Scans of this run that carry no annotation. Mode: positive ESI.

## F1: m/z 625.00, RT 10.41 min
98.9619=21
201.0467=22
279.0940=26
298.2749=14
337.2071=14
343.2225=16
355.2821=29
385.2926=58
386.2966=12
399.3076=21
429.3188=100
430.3218=21
438.2871=68
438.7891=31
441.2831=33
443.2968=24
443.3142=16
455.2408=89
456.2445=23
473.3456=21
487.2328=15
487.3593=12

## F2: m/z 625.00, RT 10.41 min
98.9618=19
201.0470=23
279.0942=27
298.2755=15
337.2056=12
343.2224=15
355.2816=28
385.2921=59
386.2971=11
399.3074=19
429.3189=100
430.3229=23
438.2875=63
438.7886=32
441.2831=24
443.2950=16
443.3139=13
455.2404=67
456.2441=17
473.3448=35
487.3594=11
561.3967=11

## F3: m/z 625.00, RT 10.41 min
84.9600=12
98.9621=22
201.0476=24
279.0939=26
298.2740=12
343.2234=14
355.2817=25
371.1648=12
385.2928=54
399.3083=23
429.3193=100
430.3223=21
438.2875=66
438.7886=32
441.2825=15
443.2977=15
443.3336=18
455.2411=46
473.3451=51
487.3259=13
487.3592=14
561.3966=12

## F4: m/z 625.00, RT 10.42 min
84.9604=13
98.9622=24
100.0762=12
201.0475=31
279.0941=28
298.2747=11
355.2827=27
385.2926=53
399.3082=25
429.3188=100
430.3219=22
438.2874=68
438.7896=31
443.3319=22
455.2420=31
473.3454=70
474.3485=14
487.3279=22
517.3717=14
531.3844=13
561.3965=15
575.4126=12

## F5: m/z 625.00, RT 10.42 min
84.9605=13
98.9618=24
100.0763=11
201.0468=27
279.0939=25
309.2050=17
355.2825=27
385.2930=51
399.3085=31
429.3192=100
430.3228=22
438.2881=66
438.7891=31
443.3331=25
455.2411=22
473.3450=81
474.3498=19
487.3270=26
517.3718=25
531.3853=13
561.3964=16
575.4136=11

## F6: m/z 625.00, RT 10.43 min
84.9599=13
98.9619=24
133.0863=12
201.0464=24
279.0938=24
309.2040=27
355.2820=28
385.2927=41
399.3080=34
429.3187=100
430.3212=23
438.2871=60
438.7887=28
443.3326=25
455.2406=22
473.3447=84
474.3483=19
487.3276=30
487.3605=12
517.3718=37
531.3849=14
561.3968=21

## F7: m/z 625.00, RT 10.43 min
84.9601=14
98.9621=25
133.0866=12
201.0474=25
279.0936=24
309.2043=31
355.2822=28
385.2924=33
399.3083=34
429.3189=100
430.3227=22
438.2873=52
438.7893=24
443.3329=24
455.2406=29
473.3451=79
474.3495=19
487.3335=38
517.3705=44
518.3755=11
531.3847=16
561.3986=27

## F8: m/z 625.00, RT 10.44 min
98.9617=24
133.0870=14
201.0473=25
279.0934=25
309.2032=33
355.2824=32
385.2926=29
399.3085=37
419.2232=17
429.3189=100
430.3221=22
438.2869=45
438.7885=22
443.3345=27
455.2396=42
473.3444=76
474.3478=18
487.3237=16
487.3589=18
517.3715=55
518.3746=14
561.3976=33

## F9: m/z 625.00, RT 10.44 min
98.9619=25
201.0469=26
279.0944=27
297.2410=20
309.2043=39
355.2824=35
385.2929=26
399.3082=40
419.2283=25
429.3188=100
430.3218=24
438.2876=47
438.7893=22
443.3339=31
455.2401=68
456.2444=17
473.3450=85
474.3495=20
487.3555=24
517.3718=63
531.3831=21
561.3973=43

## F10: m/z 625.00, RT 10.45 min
98.9620=29
201.0471=32
279.0944=33
297.2409=26
309.2038=37
355.2819=41
385.2933=23
399.3086=43
419.2326=27
425.2151=23
429.3184=100
430.3224=22
438.2875=45
438.7883=21
443.3342=37
455.2408=99
456.2453=24
473.3458=94
487.3622=26
517.3713=66
561.3974=56
605.4237=22

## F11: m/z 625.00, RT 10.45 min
98.9617=24
201.0465=21
279.0942=23
297.2404=18
309.2034=21
355.2822=37
399.3084=33
419.2329=24
425.2146=39
429.3185=74
430.3233=17
438.2874=34
443.3339=33
455.2401=100
456.2442=24
473.3447=77
474.3483=17
487.3586=25
517.3706=53
531.3826=20
561.3979=50
605.4248=24

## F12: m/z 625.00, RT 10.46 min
98.9620=19
133.0877=16
201.0472=19
279.0945=19
297.2420=16
355.2828=34
399.3091=29
419.2365=20
425.2157=59
429.3199=57
438.2876=23
443.3348=29
455.2411=100
456.2448=27
473.3454=67
474.3496=15
487.3602=20
517.3719=46
531.3591=22
561.3978=41
575.4096=15
605.4244=26

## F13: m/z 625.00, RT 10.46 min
98.9620=16
201.0471=17
279.0942=16
355.2825=28
365.1939=17
399.3087=25
419.2397=19
425.2154=81
426.2194=17
429.3187=42
438.2876=19
443.3347=28
455.2407=100
456.2440=26
473.3448=57
474.3493=13
487.3595=18
517.3713=40
531.3857=13
561.3983=35
575.4106=12
605.4240=24

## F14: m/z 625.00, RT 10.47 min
98.9618=13
133.0869=12
201.0478=14
279.0940=16
355.2822=22
365.1932=19
399.3089=22
419.2409=18
425.2147=88
426.2187=19
429.3181=28
438.2874=14
443.3344=26
455.2406=100
456.2437=25
473.3447=44
487.3594=17
517.3713=34
531.3876=12
561.3973=29
575.4084=12
605.4233=22

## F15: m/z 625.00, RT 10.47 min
98.9618=12
201.0461=11
279.0939=12
341.2661=14
355.2820=17
365.1940=20
399.3088=21
419.2408=14
425.2149=83
426.2189=17
429.3185=22
438.2864=10
443.3346=23
455.2405=100
456.2439=25
473.3449=34
487.3596=16
517.3717=31
531.3833=14
561.3973=24
575.4087=11
605.4241=19

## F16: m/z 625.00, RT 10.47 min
98.9614=10
133.0871=9
201.0462=11
279.0938=13
341.2664=22
355.2821=14
365.1934=15
399.3082=18
419.2400=11
425.2146=70
426.2175=14
429.3177=16
443.3337=19
455.2405=100
456.2439=26
473.3445=25
487.3600=15
517.3708=26
531.3835=12
561.3967=21
575.4108=10
605.4229=15

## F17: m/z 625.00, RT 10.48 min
98.9620=9
133.0870=8
201.0471=10
279.0933=10
341.2662=33
355.2819=10
365.1936=10
399.3083=17
419.2408=8
425.2145=47
426.2183=10
429.3185=12
443.3342=17
455.2407=100
456.2436=24
473.3446=19
487.3601=14
517.3710=20
531.3860=9
561.3968=17
575.4102=8
605.4225=14

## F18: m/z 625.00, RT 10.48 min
98.9619=9
133.0866=7
201.0470=8
279.0941=9
341.2668=44
342.2697=8
355.2823=8
365.1937=7
399.3083=18
425.2151=31
429.3190=10
443.3337=16
455.2407=100
456.2444=25
473.3449=16
487.3602=16
517.3717=17
531.3857=10
561.3972=17
575.4117=9
605.4245=13
619.4360=7

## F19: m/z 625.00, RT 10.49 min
98.9614=7
133.0868=7
201.0469=9
279.0938=10
341.2668=59
342.2699=11
355.2818=9
399.3079=18
425.2148=18
429.3171=8
438.2862=5
443.3337=18
455.2404=100
456.2443=26
473.3441=14
487.3604=17
517.3715=16
531.3859=13
561.3978=17
575.4100=10
605.4236=14
619.4315=10

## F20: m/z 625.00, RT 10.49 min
98.9619=9
133.0864=7
201.0474=9
279.0932=10
341.2671=72
342.2704=14
355.2826=9
376.3198=6
399.3080=21
425.2152=11
429.3192=10
443.3342=21
455.2409=100
456.2445=26
473.3449=12
487.3605=19
517.3713=15
531.3868=15
561.3976=16
575.4108=12
605.4240=15
619.4331=10

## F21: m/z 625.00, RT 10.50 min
98.9617=10
133.0865=9
201.0465=12
279.0941=13
341.2666=82
342.2697=14
355.2823=12
376.3192=10
385.2931=10
399.3088=23
429.3193=11
443.3337=25
455.2407=100
456.2441=27
473.3442=13
487.3606=22
517.3704=16
531.3867=20
561.3967=17
575.4106=15
605.4235=17
619.4335=14

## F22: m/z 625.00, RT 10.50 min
98.9618=12
133.0862=11
201.0470=14
279.0939=14
341.2664=82
342.2692=15
355.2829=16
376.3181=16
385.2924=19
399.3086=28
429.3180=12
443.3342=32
455.2404=100
456.2439=25
473.3449=14
487.3601=29
517.3715=16
531.3865=24
561.3958=18
575.4111=20
605.4227=18
619.4359=17

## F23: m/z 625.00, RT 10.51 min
98.9616=17
133.0862=12
201.0464=17
279.0941=19
341.2664=74
342.2694=12
355.2825=24
376.3187=27
385.2928=44
399.3086=32
429.3179=15
443.3338=42
455.2407=100
456.2438=25
473.3443=15
487.3605=37
517.3708=16
531.3856=32
561.3957=19
575.4115=28
605.4238=22
619.4374=25

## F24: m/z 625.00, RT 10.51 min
98.9622=22
133.0869=17
201.0467=23
279.0944=23
341.2671=63
355.2826=37
376.3190=46
385.2930=96
386.2954=19
399.3086=36
429.3177=22
443.3345=54
455.2411=100
456.2447=23
473.3448=19
487.3616=49
517.3715=16
531.3869=42
561.3966=19
575.4127=36
605.4230=22
619.4366=33

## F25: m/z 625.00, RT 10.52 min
98.9619=14
133.0866=10
201.0464=13
279.0941=14
341.2667=23
355.2822=26
376.3189=34
385.2926=100
386.2961=21
399.3085=21
429.3191=16
443.3339=34
455.2408=51
456.2447=12
473.3447=10
487.3607=32
517.3702=10
531.3862=25
561.3974=11
575.4124=25
605.4232=12
619.4373=21

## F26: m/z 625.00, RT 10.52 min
98.9616=10
133.0863=8
201.0465=9
279.0939=10
341.2667=10
355.2824=21
376.3189=26
377.3225=6
385.2925=100
386.2961=21
399.3080=14
429.3189=16
443.3343=23
455.2408=30
456.2440=7
473.3433=7
487.3609=25
531.3866=19
561.3960=6
575.4128=18
605.4236=7
619.4394=16

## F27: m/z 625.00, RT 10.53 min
98.9618=7
133.0868=6
201.0467=8
279.0941=9
341.2667=5
355.2822=20
376.3191=21
385.2924=100
386.2959=21
399.3083=12
419.2400=5
429.3183=18
443.3336=18
455.2406=24
456.2441=5
473.3443=6
487.3600=21
488.3638=5
531.3859=16
575.4125=15
605.4231=5
619.4379=14

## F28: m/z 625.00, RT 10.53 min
98.9616=6
133.0867=6
201.0468=8
279.0945=8
355.2825=19
376.3185=15
385.2927=100
386.2961=20
399.3086=10
419.2423=5
429.3187=28
430.3225=6
443.3341=14
455.2408=20
456.2445=5
473.3448=5
487.3608=19
488.3652=4
531.2593=5
531.3870=15
575.4123=14
619.4380=13

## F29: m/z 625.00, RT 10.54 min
98.9617=7
133.0869=6
201.0467=8
279.0933=8
355.2819=20
376.3190=12
385.2919=100
386.2957=19
399.3079=12
419.2408=5
429.3185=48
430.3217=11
443.3335=14
455.2402=22
456.2448=6
473.3431=7
487.3605=18
531.2572=6
531.3856=17
532.3909=5
575.4128=15
619.4371=13

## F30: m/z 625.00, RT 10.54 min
98.9621=9
133.0862=8
201.0467=10
279.0940=11
355.2820=25
376.3188=9
385.2926=100
386.2957=20
399.3083=15
419.2408=6
429.3186=91
430.3220=22
431.2413=6
443.3338=17
455.2403=27
456.2437=6
473.3437=12
487.3599=20
531.2590=9
531.3857=21
575.4123=18
619.4381=16

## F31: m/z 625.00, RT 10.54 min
98.9621=7
133.0863=5
201.0468=7
279.0943=8
355.2823=19
385.2927=54
386.2960=11
399.3081=13
429.3189=100
430.3228=22
431.2411=6
443.3344=13
455.2412=19
456.2446=5
473.3441=16
487.3601=16
517.3707=4
531.2579=8
531.3861=15
575.4124=15
576.4168=5
619.4384=13

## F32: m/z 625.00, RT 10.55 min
98.9619=5
133.0867=5
201.0464=6
279.0939=6
355.2820=14
385.2925=29
386.2958=5
399.3082=11
429.3186=100
430.3221=22
431.2411=5
431.3249=3
443.3341=10
455.2404=14
473.3443=21
474.3486=5
487.3594=11
517.3706=4
531.2587=8
531.3857=11
575.4125=12
619.4376=11

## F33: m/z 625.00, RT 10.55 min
98.9618=5
133.0868=5
201.0469=6
279.0933=6
295.2071=3
355.2823=12
385.2919=14
399.3080=11
429.3185=100
430.3219=22
431.2401=5
431.3237=3
443.3340=9
455.2410=11
473.3447=32
474.3483=8
487.3598=9
517.3706=6
531.2582=8
531.3861=10
575.4124=11
619.4388=10

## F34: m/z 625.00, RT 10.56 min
98.9616=5
133.0863=5
201.0469=6
279.0936=6
355.2817=12
385.2923=9
399.3084=12
429.3183=100
430.3221=22
431.2413=5
431.3244=4
443.3347=10
455.2407=12
473.3450=54
474.3481=13
487.3602=9
517.3710=10
531.2576=9
531.3855=10
575.4127=11
619.4382=11
620.4415=3

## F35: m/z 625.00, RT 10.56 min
98.9616=6
133.0865=7
201.0468=7
279.0933=6
355.2818=13
385.2924=6
399.3080=17
429.3185=100
430.3220=23
431.2404=6
443.3337=11
455.2405=15
473.3447=88
474.3485=22
487.3607=10
517.3708=23
518.3741=6
531.2585=12
531.3858=10
561.3963=6
575.4133=13
619.4384=12

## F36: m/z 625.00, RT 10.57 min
98.9615=6
133.0866=7
201.0468=6
279.0945=7
355.2822=12
399.3078=15
429.3189=69
430.3224=15
431.2414=5
443.3346=11
455.2404=15
473.3451=100
474.3485=25
475.3504=4
487.3604=10
517.3714=37
518.3742=9
531.2592=12
531.3857=9
561.3973=11
575.4125=11
619.4391=11

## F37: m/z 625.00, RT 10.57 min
98.9615=5
133.0867=7
201.0472=6
279.0938=6
355.2820=11
399.3081=14
429.3191=42
430.3221=9
443.3345=10
455.2408=14
473.3451=100
474.3487=25
487.3600=9
517.3711=51
518.3748=13
531.2583=10
531.3856=8
561.3971=19
562.4022=5
575.4124=9
605.4219=7
619.4389=10

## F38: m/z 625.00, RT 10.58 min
98.9619=6
133.0865=9
201.0465=6
279.0941=7
355.2817=13
399.3078=15
429.3185=29
430.3214=6
443.3338=11
455.2408=17
473.3449=100
474.3486=25
487.3604=10
517.3711=76
518.3745=20
531.2587=12
531.3854=10
561.3972=35
562.4003=10
575.4122=10
605.4231=15
619.4381=10

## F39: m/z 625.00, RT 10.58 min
98.9619=7
133.0867=12
201.0468=7
279.0939=7
355.2825=14
399.3086=15
429.3196=21
443.3351=14
455.2417=17
473.3455=86
474.3487=20
487.3612=11
517.3718=100
518.3752=26
531.2596=12
531.3870=10
561.3982=57
562.4010=17
575.4143=10
605.4239=29
606.4274=9
619.4393=10

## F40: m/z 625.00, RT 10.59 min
89.0600=7
133.0865=13
201.0467=7
279.0941=8
355.2820=14
399.3088=14
429.3185=14
443.3343=13
455.2410=16
473.3452=59
474.3489=14
487.3606=11
517.3715=100
518.3749=27
531.2590=10
531.3860=10
561.3975=77
562.4006=22
575.4127=10
605.4238=47
606.4276=14
619.4391=10

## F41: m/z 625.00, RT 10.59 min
89.0600=8
133.0863=15
177.1126=7
279.0938=7
355.2825=14
399.3083=16
429.3186=11
443.3341=15
455.2406=15
473.3448=39
474.3482=9
487.3607=12
517.3710=95
518.3745=25
531.2585=10
531.3851=11
561.3972=100
562.4003=29
575.4122=11
605.4235=72
606.4266=23
619.4398=11

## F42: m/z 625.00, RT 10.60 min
89.0605=10
98.9619=7
133.0863=17
177.1125=8
279.0941=8
355.2817=14
399.3082=15
429.3185=9
443.3340=15
455.2407=14
473.3451=21
487.3602=12
517.3712=72
518.3747=19
531.2589=8
531.3864=11
561.3973=100
562.4004=29
575.4135=11
605.4236=92
606.4272=27
619.4388=10

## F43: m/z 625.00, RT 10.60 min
89.0602=9
133.0865=18
177.1126=9
201.0471=8
279.0941=8
355.2822=14
399.3084=15
429.3180=8
443.3346=14
455.2405=12
473.3443=12
487.3603=13
517.3712=49
518.3743=13
531.2599=7
531.3866=12
561.3974=90
562.4003=24
575.4117=11
605.4233=100
606.4275=30
619.4382=10

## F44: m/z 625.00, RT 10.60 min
89.0598=10
98.9620=8
133.0863=20
177.1122=10
201.0470=8
279.0937=9
355.2817=13
399.3082=15
429.3177=7
443.3338=15
455.2412=13
473.3442=7
487.3596=14
517.3708=31
518.3746=8
531.3864=12
561.3975=72
562.4001=21
575.4138=13
605.4235=100
606.4271=32
619.4384=12

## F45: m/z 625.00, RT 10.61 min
89.0599=11
98.9619=11
133.0864=22
177.1124=12
201.0465=10
279.0941=11
355.2826=16
399.3080=19
429.3181=7
443.3343=18
455.2409=16
487.3603=17
490.3104=8
517.3716=21
531.3864=15
561.3980=58
562.4005=16
575.4126=15
605.4236=100
606.4274=32
619.4397=14
621.3997=7

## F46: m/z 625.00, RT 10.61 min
89.0600=14
98.9615=14
133.0863=27
177.1130=13
201.0471=15
279.0940=15
355.2821=23
399.3083=28
443.3339=26
446.2851=11
455.2405=22
468.2981=12
487.3604=23
490.3098=11
517.3711=16
531.3870=22
561.3979=48
562.3999=13
575.4127=21
605.4236=100
606.4277=31
619.4396=21

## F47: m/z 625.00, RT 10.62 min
89.0601=17
98.9620=24
133.0861=33
177.1124=18
201.0466=25
279.0941=27
355.2823=40
399.3086=49
443.3340=42
446.2846=18
455.2408=34
468.2986=18
487.3602=38
490.3109=16
517.3705=14
531.3870=34
546.4888=34
561.3972=42
575.4131=36
605.4233=100
606.4273=30
619.4385=35

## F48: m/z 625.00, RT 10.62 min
89.0599=13
98.9617=21
133.0860=27
177.1124=12
201.0465=26
279.0933=26
355.2822=38
399.3075=46
443.3342=42
446.2845=13
455.2401=28
468.2993=16
487.3601=38
531.3864=35
533.3478=13
546.4874=100
547.4907=37
561.3969=21
575.4119=35
605.4221=49
606.4265=14
619.4381=33

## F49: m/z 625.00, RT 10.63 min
98.9619=10
100.0764=6
133.0859=8
201.0467=11
279.0942=11
355.2824=16
399.3077=17
429.3181=5
443.3336=16
455.2405=8
487.3604=16
511.3335=5
528.4775=7
531.3866=15
533.3474=6
546.4881=100
547.4911=37
548.4937=7
561.3968=5
575.4124=15
605.4229=11
619.4391=14

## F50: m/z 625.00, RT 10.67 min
98.9622=8
201.0466=9
279.0945=10
305.2450=4
311.2560=7
355.2822=14
399.3074=10
443.3343=8
487.3608=7
511.3335=8
511.8360=4
528.4769=6
531.3848=7
533.3472=9
533.8496=4
546.4885=100
547.4916=36
548.4938=6
555.3607=7
575.4130=8
577.3727=6
619.4380=8

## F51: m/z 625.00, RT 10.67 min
98.9618=12
100.0762=6
201.0471=12
279.0945=14
311.2560=9
355.2825=21
399.3073=13
443.3346=12
487.3609=9
511.3355=13
511.8350=6
528.4788=6
531.3852=9
533.3473=14
533.8488=7
546.4883=100
547.4914=35
548.4935=6
555.3596=11
575.4125=10
577.3709=8
619.4378=10

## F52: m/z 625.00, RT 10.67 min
98.9616=17
201.0466=18
279.0935=19
305.2450=9
311.2557=14
355.2817=36
399.3078=19
443.3350=17
487.3597=14
511.3339=21
511.8358=11
531.3857=13
533.3476=22
533.8486=11
546.4881=100
547.4905=38
555.3596=15
555.8632=10
575.2834=9
575.4131=14
577.3738=13
619.4380=14

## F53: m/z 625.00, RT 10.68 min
98.9616=24
201.0468=26
279.0939=28
311.2562=17
355.2822=58
399.3076=31
441.2644=15
443.3354=22
487.3604=18
489.3214=13
511.3350=28
511.8362=16
531.3867=17
533.3472=29
533.8498=16
546.4883=100
547.4917=38
555.3605=21
575.2838=14
575.4128=16
577.3726=17
619.4379=17

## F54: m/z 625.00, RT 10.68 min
98.9619=30
201.0460=38
279.0939=40
311.2564=22
355.2823=100
356.2873=20
399.3083=42
441.2656=41
443.3347=25
487.3592=20
489.3214=22
511.3340=41
511.8358=22
531.3865=22
533.3475=40
546.4884=100
547.4913=34
555.3595=30
575.2831=24
575.4128=21
577.3732=24
619.4402=20

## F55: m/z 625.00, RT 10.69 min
98.9617=28
201.0474=34
279.0938=34
311.2556=19
355.2821=100
356.2859=18
399.3086=39
441.2651=44
443.3341=18
489.3214=20
511.3346=36
511.8369=16
531.3878=17
533.3464=33
533.8476=16
546.4883=61
547.4907=22
555.3595=23
575.2836=26
575.4124=16
577.3735=18
619.4381=16

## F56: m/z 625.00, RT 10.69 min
98.9615=23
201.0464=26
273.0772=13
279.0939=28
311.2563=17
355.2819=100
356.2863=18
399.3077=33
431.2206=17
441.2644=42
443.3327=17
473.3447=14
489.3206=18
511.3339=31
511.8344=15
533.3471=26
546.4880=40
547.4920=14
555.3607=20
575.2837=28
575.4124=13
577.3722=13

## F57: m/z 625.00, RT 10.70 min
98.9616=19
100.0760=12
201.0467=24
279.0937=24
311.2560=15
355.2821=100
356.2856=21
399.3079=33
431.2221=18
441.2648=39
443.3337=15
467.3101=14
473.3437=13
489.3206=19
511.3335=26
511.8361=14
533.3474=23
546.4890=31
555.3593=15
575.2842=30
575.4119=12
619.4385=12

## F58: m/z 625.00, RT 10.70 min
98.9615=19
201.0467=20
279.0940=19
311.2556=12
355.2822=100
356.2859=20
399.3080=33
431.2213=19
441.2650=29
443.3335=15
467.3075=17
473.3439=15
489.3213=22
489.8239=10
511.3340=24
511.8362=14
533.3477=20
546.4885=24
555.3606=14
575.2837=35
575.4120=11
619.4390=10

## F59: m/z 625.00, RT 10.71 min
98.9619=21
201.0467=22
279.0935=24
311.2563=12
355.2819=100
356.2852=21
374.3035=10
399.3082=44
431.2213=19
441.2642=22
443.3336=15
467.3069=20
473.3445=18
489.3209=25
489.8232=11
511.3337=24
511.8357=13
533.3469=19
546.4877=21
555.3600=15
575.2836=43
619.4390=11

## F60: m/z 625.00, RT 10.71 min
98.9617=21
201.0463=22
279.0934=23
355.2821=100
356.2853=18
374.3029=12
399.3080=50
431.2230=18
441.2644=12
443.3337=16
467.3084=28
467.8105=11
473.3441=18
489.3215=25
489.8236=13
511.3335=24
511.8358=12
533.3456=18
546.4885=18
555.3605=12
575.2831=49
576.2869=13

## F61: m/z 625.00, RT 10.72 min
98.9615=20
100.0760=11
201.0468=27
279.0940=26
355.2823=100
356.2855=19
374.3031=17
399.3086=68
400.3122=14
431.2214=17
443.3329=17
467.3076=28
467.8089=14
473.3435=20
489.3211=28
489.8223=14
511.3351=24
511.8344=11
533.3458=14
546.4886=16
575.2834=53
576.2872=12

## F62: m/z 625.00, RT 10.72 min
98.9620=24
100.0760=13
201.0471=23
279.0939=27
355.2820=100
356.2860=19
374.3023=19
399.3085=78
400.3116=15
431.2211=19
443.3346=19
467.3080=35
467.8114=17
473.3446=21
489.3221=32
489.8234=14
511.3339=21
511.8360=10
533.3478=15
546.4884=14
575.2840=65
576.2879=14

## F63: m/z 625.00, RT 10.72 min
98.9617=21
100.0763=11
201.0462=23
279.0939=25
301.0755=10
355.2819=100
356.2846=17
374.3028=20
399.3077=87
400.3120=18
431.2207=19
443.3333=21
467.3071=40
467.8105=22
473.3438=22
489.3211=30
489.8227=15
511.3342=17
533.3485=11
546.4875=12
575.2832=60
576.2858=14

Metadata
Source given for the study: cover crops
Study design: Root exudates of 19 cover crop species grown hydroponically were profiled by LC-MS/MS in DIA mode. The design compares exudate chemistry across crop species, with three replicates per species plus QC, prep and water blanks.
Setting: hydroponic
Method: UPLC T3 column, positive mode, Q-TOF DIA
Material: root exudate
Title: CoverCrop RootExudates LCMS/MS DIA
